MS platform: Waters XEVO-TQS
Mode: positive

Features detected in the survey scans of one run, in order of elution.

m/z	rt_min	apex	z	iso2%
160.048	0.37	3.7e6	-	-
347.815	0.42	3.9e6	-	-
104.924	0.42	3.4e6	-	-
226.758	0.47	6.0e6	-	-
163.377	0.47	3.7e6	-	-
164.529	0.53	4.3e6	-	-
367.532	0.58	4.1e6	-	-
144.619	0.69	5.5e6	-	-
278.997	0.69	5.0e6	-	-
278.805	0.69	4.6e6	-	-
186.297	0.69	4.6e6	-	-
158.383	0.69	4.5e6	-	-
185.529	0.69	4.4e6	-	-
104.988	0.69	4.2e6	-	-
141.161	0.69	4.0e6	-	-
214.722	0.69	3.8e6	-	-
124.195	0.69	3.7e6	-	-
144.683	0.74	5.4e6	-	-
165.298	0.74	5.0e6	-	-
159.856	0.74	4.7e6	-	-
146.923	0.74	4.7e6	-	-
145.259	0.79	5.9e6	-	-
144.555	0.79	4.5e6	-	-
538.190	1.00	3.5e6	-	-
161.713	1.11	6.2e6	-	-
222.788	1.16	6.4e6	-	-
209.280	1.16	6.1e6	-	-
214.914	1.16	6.1e6	-	-
224.709	1.16	5.9e6	-	-
205.375	1.16	5.6e6	-	-
208.576	1.16	5.2e6	-	-
186.809	1.16	5.0e6	-	-
121.890	1.16	4.9e6	-	-
162.225	1.16	4.9e6	-	-
227.142	1.16	4.8e6	-	-
186.873	1.16	4.8e6	-	-
210.625	1.16	4.8e6	-	-
219.011	1.16	4.4e6	-	-
367.660	1.16	4.1e6	-	-
227.974	1.16	4.1e6	-	-
278.741	1.16	4.1e6	-	-
179.318	1.21	6.3e6	-	-
368.044	1.21	6.3e6	-	-
225.093	1.21	6.1e6	-	-
184.312	1.21	6.1e6	-	-
224.965	1.21	5.6e6	-	-
186.937	1.21	5.6e6	-	-
226.822	1.21	5.4e6	-	-
227.014	1.21	5.4e6	-	-
121.826	1.21	5.2e6	-	-
367.788	1.21	5.2e6	-	-
168.371	1.21	5.2e6	-	-
251.917	1.21	5.2e6	-	-
141.802	1.21	5.2e6	-	-
186.681	1.21	5.0e6	-	-
216.707	1.21	4.8e6	-	-
214.658	1.21	4.7e6	-	-
251.853	1.21	4.7e6	-	-
218.883	1.21	4.5e6	-	-
218.947	1.21	4.4e6	-	-
252.173	1.21	4.3e6	-	-
167.410	1.21	4.2e6	-	-
252.237	1.21	4.1e6	-	-
227.270	1.21	4.0e6	-	-
337.060	1.21	3.8e6	-	-
551.504	1.21	3.7e6	-	-
369.708	1.21	3.6e6	-	-
219.203	1.21	3.5e6	-	-
367.724	1.21	3.2e6	-	-
207.872	1.27	6.5e6	-	-
142.058	1.27	6.2e6	-	-
184.504	1.27	5.9e6	-	-
161.841	1.27	5.8e6	-	-
226.694	1.27	5.2e6	-	-
214.786	1.27	4.9e6	-	-
278.933	1.27	4.4e6	-	-
226.886	1.27	4.3e6	-	-
121.954	1.27	4.2e6	-	-
122.082	1.27	4.1e6	-	-
279.189	1.27	4.1e6	-	-
224.645	1.27	4.0e6	-	-
105.116	1.27	3.9e6	-	-
368.684	1.27	3.9e6	-	-
227.846	1.27	3.9e6	-	-
369.644	1.27	3.7e6	-	-
225.285	1.27	3.7e6	-	-
141.610	1.27	3.7e6	-	-
120.098	1.27	3.6e6	-	-
367.916	1.32	5.7e6	-	-
208.256	1.32	5.4e6	-	-
161.969	1.32	5.0e6	-	-
333.859	1.32	5.0e6	-	-
163.121	1.32	4.8e6	-	-
367.980	1.32	4.7e6	-	-
119.970	1.32	4.6e6	-	-
199.933	1.32	4.5e6	-	-
226.758	1.32	4.2e6	-	-
368.556	1.32	4.0e6	-	-
162.609	1.32	3.7e6	-	-
368.748	1.32	3.7e6	-	-
207.616	1.32	3.4e6	-	-
345.830	1.32	3.3e6	-	-
368.236	1.37	5.7e6	-	-
368.172	1.37	5.3e6	-	-
166.450	1.37	5.1e6	-	-
222.532	1.37	5.1e6	-	-
219.075	1.37	5.0e6	-	-
251.981	1.37	4.9e6	-	-
368.300	1.37	4.7e6	-	-
122.146	1.37	4.6e6	-	-
368.428	1.37	4.3e6	-	-
368.492	1.37	4.3e6	-	-
200.509	1.42	6.1e6	-	-
225.989	1.42	4.9e6	-	-
367.596	1.42	3.9e6	-	-
216.835	1.48	5.7e6	-	-
334.371	1.48	5.7e6	-	-
163.249	1.48	4.5e6	-	-
334.179	1.53	6.1e6	-	-
214.850	1.53	6.1e6	-	-
217.091	1.53	5.9e6	-	-
162.097	1.53	5.6e6	-	-
123.811	1.53	4.3e6	-	-
551.376	1.53	3.4e6	-	-
214.722	1.58	6.6e6	-	-
162.033	1.58	6.5e6	-	-
178.614	1.58	5.5e6	-	-
159.920	1.58	5.1e6	-	-
331.619	1.58	5.1e6	-	-
124.003	1.58	4.7e6	-	-
251.789	1.58	4.4e6	-	-
210.561	1.58	3.8e6	-	-
161.649	1.63	5.8e6	-	-
217.219	1.63	5.6e6	-	-
214.978	1.63	5.6e6	-	-
215.234	1.63	5.2e6	-	-
158.383	1.63	4.7e6	-	-
178.550	1.63	4.6e6	-	-
345.958	1.63	3.6e6	-	-
361.066	1.69	6.4e6	-	-
217.283	1.69	6.1e6	-	-
216.771	1.69	5.8e6	-	-
201.278	1.69	5.4e6	-	-
161.777	1.69	5.1e6	-	-
333.923	1.69	4.9e6	-	-
162.161	1.74	5.6e6	-	-
368.108	1.74	5.5e6	-	-
224.645	1.74	4.6e6	-	-
304.796	1.79	6.5e6	-	-
360.810	1.79	6.2e6	-	-
333.987	1.79	5.7e6	-	-
218.819	1.79	5.3e6	-	-
124.131	1.79	5.1e6	-	-
246.796	1.79	4.5e6	-	-
279.125	1.79	4.3e6	-	-
368.620	1.79	3.8e6	-	-
216.963	1.85	6.5e6	-	-
361.194	1.85	6.2e6	-	-
334.307	1.85	5.7e6	-	-
224.901	1.85	5.5e6	-	-
334.243	1.85	5.2e6	-	-
168.371	1.85	4.8e6	-	-
247.052	1.85	4.7e6	-	-
247.244	1.85	4.6e6	-	-
246.988	1.85	4.3e6	-	-
360.938	1.90	6.6e6	-	-
361.450	1.90	6.6e6	-	-
333.795	1.90	6.4e6	-	-
361.002	1.90	6.1e6	-	-
278.869	1.90	5.6e6	-	-
360.874	1.90	5.5e6	-	-
361.386	1.90	5.4e6	-	-
247.180	1.90	4.3e6	-	-
162.609	1.90	4.1e6	-	-
278.805	1.90	3.7e6	-	-
359.722	1.95	5.9e6	-	-
334.051	1.95	5.9e6	-	-
218.755	1.95	5.0e6	-	-
219.139	1.95	4.2e6	-	-
247.116	1.95	4.1e6	-	-
361.130	2.00	6.0e6	-	-
361.578	2.00	4.3e6	-	-
162.225	2.00	3.8e6	-	-
268.178	2.00	3.1e6	-	-
361.514	2.06	5.9e6	-	-
361.258	2.06	5.4e6	-	-
268.050	2.11	3.8e6	-	-
137.064	2.21	5.3e6	-	-
137.128	2.21	4.8e6	-	-
136.936	2.21	4.0e6	-	-
123.683	2.21	3.1e6	-	-
137.000	2.27	4.6e6	-	-
136.808	2.27	4.3e6	-	-
368.108	2.27	2.1e6	-	-
123.747	2.32	2.3e6	-	-
124.387	2.32	2.1e6	-	-
537.101	2.37	5.9e6	-	-
595.863	2.37	4.9e6	-	-
179.382	2.37	3.9e6	-	-
595.222	2.37	2.3e6	-	-
